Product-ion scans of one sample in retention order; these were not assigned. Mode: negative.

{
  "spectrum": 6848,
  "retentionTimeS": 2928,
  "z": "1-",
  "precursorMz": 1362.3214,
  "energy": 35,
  "peaks": [[636.5557, 28], [679.1029, 66], [681.1786, 17], [913.4021, 93], [1155.1313, 31], [1184.2322, 8], [1209.7355, 39], [1235.1030, 72], [1322.1270, 72], [1329.3081, 36], [1343.6511, 100]]
}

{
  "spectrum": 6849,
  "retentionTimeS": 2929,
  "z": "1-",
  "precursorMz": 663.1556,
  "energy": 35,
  "peaks": [[399.2991, 5], [521.0700, 7], [563.3245, 100], [619.4954, 10], [644.2150, 4], [648.2471, 4]]
}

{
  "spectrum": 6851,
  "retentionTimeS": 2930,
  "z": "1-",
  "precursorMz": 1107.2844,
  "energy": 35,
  "peaks": [[507.4861, 7], [763.2717, 13], [781.9766, 21], [796.2471, 6], [799.6628, 6], [815.9868, 12], [880.1957, 6], [932.6256, 18], [944.3860, 22], [946.2891, 18], [960.8296, 13], [978.5012, 100], [1002.4248, 4], [1036.6732, 8], [1085.5173, 70], [1089.3678, 13], [1090.3466, 5]]
}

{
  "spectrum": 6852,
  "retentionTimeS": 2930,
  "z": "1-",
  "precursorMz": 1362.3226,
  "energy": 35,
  "peaks": [[595.5330, 8], [632.3154, 18], [634.8998, 16], [635.5838, 12], [636.3057, 100], [637.2258, 47], [679.0621, 9], [680.1425, 5], [681.5054, 12], [1026.9832, 9], [1282.4272, 28], [1317.5466, 44]]
}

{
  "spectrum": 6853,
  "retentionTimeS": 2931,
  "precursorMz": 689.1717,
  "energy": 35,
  "peaks": [[269.1463, 7], [545.1696, 74], [563.3235, 100], [645.2137, 10]]
}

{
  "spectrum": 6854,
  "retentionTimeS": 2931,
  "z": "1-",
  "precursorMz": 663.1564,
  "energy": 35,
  "peaks": [[563.3404, 100], [603.4709, 5], [617.2157, 15], [644.6870, 7], [648.4281, 7]]
}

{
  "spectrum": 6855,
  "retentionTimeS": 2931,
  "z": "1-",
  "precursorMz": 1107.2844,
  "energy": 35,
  "peaks": [[797.0249, 9], [836.2642, 48], [885.4272, 22], [931.3790, 100], [932.7574, 5], [962.5657, 6], [1028.8199, 9], [1090.7004, 23], [1091.6234, 27]]
}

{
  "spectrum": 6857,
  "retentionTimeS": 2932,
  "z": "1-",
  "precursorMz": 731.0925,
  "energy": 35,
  "peaks": [[645.2095, 42], [687.1528, 100]]
}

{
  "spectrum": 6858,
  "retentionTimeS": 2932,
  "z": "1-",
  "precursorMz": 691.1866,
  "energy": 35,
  "peaks": [[269.0625, 19], [421.3137, 6], [545.1737, 90], [563.2263, 100], [564.1863, 7]]
}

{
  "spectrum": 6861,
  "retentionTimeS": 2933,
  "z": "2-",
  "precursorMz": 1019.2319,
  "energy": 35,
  "peaks": [[417.7475, 11], [585.0753, 16], [677.6213, 55], [733.8177, 22], [832.9320, 19], [843.2880, 16], [878.6632, 6], [931.0375, 23], [946.5929, 29], [975.5096, 100], [988.4666, 30], [1001.1704, 21]]
}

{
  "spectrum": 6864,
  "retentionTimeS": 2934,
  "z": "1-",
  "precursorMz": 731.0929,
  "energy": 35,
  "peaks": [[645.1988, 40], [687.1442, 100]]
}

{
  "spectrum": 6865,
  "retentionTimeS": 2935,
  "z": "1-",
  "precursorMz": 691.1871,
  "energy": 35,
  "peaks": [[269.1469, 19], [421.2707, 6], [545.2460, 92], [563.2474, 100]]
}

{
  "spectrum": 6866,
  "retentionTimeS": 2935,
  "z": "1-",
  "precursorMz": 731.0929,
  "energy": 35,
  "peaks": [[645.1777, 13], [646.2191, 46], [687.3801, 26], [688.2198, 100]]
}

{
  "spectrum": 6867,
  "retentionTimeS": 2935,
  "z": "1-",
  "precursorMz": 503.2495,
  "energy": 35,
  "peaks": [[175.0551, 41], [191.1555, 11], [284.1530, 45], [295.1873, 6], [297.3030, 6], [298.1857, 4], [299.1835, 100], [319.1275, 11], [327.2928, 6], [341.1702, 40], [359.2699, 17], [366.2795, 16], [372.1661, 17], [377.2519, 7], [396.4785, 18], [401.4716, 6], [405.2998, 8], [415.0204, 12], [419.2523, 8], [421.0561, 7], [421.9685, 17], [427.9517, 4], [430.0771, 11], [441.4607, 9], [443.4506, 10], [457.2262, 41], [459.3308, 32], [467.7596, 16], [473.2386, 8], [481.3284, 11], [485.1354, 67], [486.2594, 7], [488.1879, 39], [489.4320, 18]]
}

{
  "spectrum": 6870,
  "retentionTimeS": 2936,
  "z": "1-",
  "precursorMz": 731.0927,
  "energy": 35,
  "peaks": [[645.1837, 47], [687.1606, 100]]
}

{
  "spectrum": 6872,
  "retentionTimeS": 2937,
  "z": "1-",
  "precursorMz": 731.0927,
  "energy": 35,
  "peaks": [[645.2078, 26], [646.3168, 41], [687.1653, 62], [688.1883, 100]]
}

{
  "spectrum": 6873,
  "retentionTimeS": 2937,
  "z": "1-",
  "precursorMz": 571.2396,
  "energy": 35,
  "peaks": [[233.1607, 38], [377.3203, 15], [395.3378, 100], [491.4495, 7], [511.3063, 6], [553.3965, 44]]
}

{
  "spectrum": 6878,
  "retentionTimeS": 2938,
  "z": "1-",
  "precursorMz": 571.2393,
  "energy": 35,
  "peaks": [[233.1613, 42], [377.3526, 18], [395.3082, 100], [491.3237, 7], [511.3431, 11], [553.3103, 43]]
}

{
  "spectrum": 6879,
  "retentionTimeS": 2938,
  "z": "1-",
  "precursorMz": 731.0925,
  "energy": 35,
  "peaks": [[645.2265, 15], [646.2947, 43], [687.1842, 33], [688.1869, 100]]
}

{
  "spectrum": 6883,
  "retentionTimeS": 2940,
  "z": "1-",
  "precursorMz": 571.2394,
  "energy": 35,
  "peaks": [[233.2195, 30], [347.3068, 5], [377.3631, 15], [395.3810, 100], [491.3693, 7], [511.3209, 11], [553.2975, 40]]
}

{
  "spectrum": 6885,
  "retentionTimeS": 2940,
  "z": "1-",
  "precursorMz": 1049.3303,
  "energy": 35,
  "peaks": [[308.1220, 13], [508.4561, 7], [566.1647, 6], [622.2354, 5], [658.3292, 7], [660.3290, 9], [680.0795, 16], [722.4242, 43], [740.2723, 100], [744.1797, 8], [758.2097, 4], [776.0240, 9], [776.7389, 7], [801.6357, 6], [820.2897, 5], [857.7164, 4], [873.3329, 37], [875.0431, 8], [875.6526, 4], [884.2202, 11], [902.2377, 7], [920.1733, 39], [959.3690, 7], [989.3219, 5], [994.9669, 5], [1012.5682, 4], [1013.5176, 12], [1031.4487, 62]]
}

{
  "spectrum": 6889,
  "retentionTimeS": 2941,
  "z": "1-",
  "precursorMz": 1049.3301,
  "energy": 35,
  "peaks": [[308.2320, 12], [680.5142, 5], [722.2545, 26], [740.0361, 100], [873.3578, 34], [875.2775, 5], [895.6061, 5], [902.3119, 7], [919.9911, 15], [931.5792, 5], [1001.1366, 5], [1005.3354, 8], [1013.5061, 13], [1030.5847, 9], [1031.2333, 43]]
}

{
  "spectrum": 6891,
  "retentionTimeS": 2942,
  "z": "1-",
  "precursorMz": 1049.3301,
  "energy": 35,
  "peaks": [[308.1674, 21], [660.3644, 8], [680.1168, 10], [681.1868, 6], [696.3450, 5], [722.3345, 26], [723.2216, 8], [740.1352, 100], [741.2886, 33], [759.4119, 4], [776.3045, 8], [873.3934, 18], [874.2805, 12], [876.4554, 8], [920.2366, 16], [921.1321, 12], [1013.2966, 6], [1014.4238, 4], [1027.9175, 4], [1031.3660, 21], [1032.4541, 13]]
}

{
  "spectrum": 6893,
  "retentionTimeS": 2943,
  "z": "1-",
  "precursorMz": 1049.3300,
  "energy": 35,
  "peaks": [[308.1114, 29], [660.4860, 8], [680.3057, 5], [722.3412, 23], [740.1716, 100], [741.6610, 4], [744.3122, 4], [776.3245, 9], [871.2614, 5], [872.6154, 9], [873.4957, 48], [875.3615, 15], [902.1288, 16], [920.0708, 32], [925.6556, 6], [989.2766, 4], [1013.3008, 12], [1031.2969, 67]]
}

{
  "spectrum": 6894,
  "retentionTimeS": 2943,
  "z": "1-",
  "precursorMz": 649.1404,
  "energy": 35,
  "peaks": [[298.8620, 5], [326.3190, 22], [335.2136, 7], [337.1483, 10], [341.2734, 5], [347.3702, 21], [372.2340, 12], [373.3092, 10], [384.9988, 15], [415.3278, 5], [439.3904, 9], [458.2144, 22], [469.4460, 10], [471.3749, 17], [475.4399, 8], [499.3797, 19], [504.2086, 8], [515.1459, 15], [577.1473, 18], [588.1859, 17], [589.4304, 100], [602.8716, 12], [605.3317, 94], [607.0648, 48], [631.3088, 43], [634.2503, 8]]
}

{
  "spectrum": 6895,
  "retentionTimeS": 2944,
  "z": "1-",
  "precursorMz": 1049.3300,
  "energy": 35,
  "peaks": [[308.1019, 21], [309.2155, 7], [382.1677, 7], [506.4786, 6], [603.1035, 13], [620.2087, 5], [663.4385, 4], [667.0873, 6], [679.2205, 4], [681.4372, 9], [707.6279, 4], [711.5465, 6], [714.3829, 6], [722.2800, 41], [723.2998, 40], [740.1693, 37], [741.1941, 100], [745.3070, 9], [777.4284, 6], [803.4994, 8], [821.4026, 5], [867.3688, 4], [873.9053, 61], [874.5079, 25], [876.3042, 26], [884.3574, 8], [903.3163, 6], [920.6479, 8], [921.4401, 15], [925.3689, 7], [926.4674, 9], [932.5032, 4], [1014.3668, 52], [1032.3236, 94]]
}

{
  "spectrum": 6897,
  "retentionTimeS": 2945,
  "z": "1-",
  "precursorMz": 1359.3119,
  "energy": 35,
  "peaks": [[796.2902, 86], [1197.3292, 23], [1323.2219, 100], [1341.7405, 33]]
}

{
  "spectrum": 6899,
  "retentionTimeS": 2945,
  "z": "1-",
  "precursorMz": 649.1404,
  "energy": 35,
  "peaks": [[225.1802, 8], [289.0031, 21], [298.2159, 9], [299.2188, 14], [355.1365, 51], [379.2057, 10], [412.5016, 16], [414.2833, 5], [422.2826, 40], [425.1396, 18], [431.1425, 14], [441.1248, 14], [448.6858, 11], [455.1938, 16], [472.3916, 6], [473.3322, 18], [499.2899, 23], [504.7717, 6], [517.1906, 39], [525.5469, 12], [547.0833, 39], [559.2069, 7], [563.1439, 28], [567.4783, 12], [589.3272, 31], [600.0560, 12], [602.5430, 5], [604.3391, 10], [605.3801, 87], [606.1530, 79], [607.2682, 100], [612.9014, 8], [630.4783, 21], [631.4186, 56], [635.2839, 12]]
}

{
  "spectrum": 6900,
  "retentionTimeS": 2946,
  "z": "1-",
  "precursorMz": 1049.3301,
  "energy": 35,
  "peaks": [[308.1981, 26], [680.1929, 5], [722.2388, 21], [723.2870, 4], [740.0767, 100], [741.0480, 12], [776.1699, 5], [873.3577, 27], [874.2909, 6], [875.4590, 7], [920.0632, 19], [1013.3308, 13], [1014.3618, 5], [1031.2407, 19], [1032.2775, 9]]
}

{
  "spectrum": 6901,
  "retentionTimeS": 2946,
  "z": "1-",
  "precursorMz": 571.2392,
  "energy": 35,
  "peaks": [[233.1454, 38], [234.2081, 10], [377.2774, 14], [378.3683, 5], [395.2852, 100], [396.3429, 32], [491.3124, 5], [511.2672, 8], [553.3309, 37], [554.4185, 16]]
}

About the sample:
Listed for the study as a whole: Petroselinum crispum, blank sample
Acquired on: LTQ-FT (Thermo Fisher Scientific)
Run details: organism: Petroselinum crispum; cultivar: Paramount; treatment: cultivation shelf grown, 34S labeled; tissue: root
Dataset: LC-MS analysis of parsley
Accession: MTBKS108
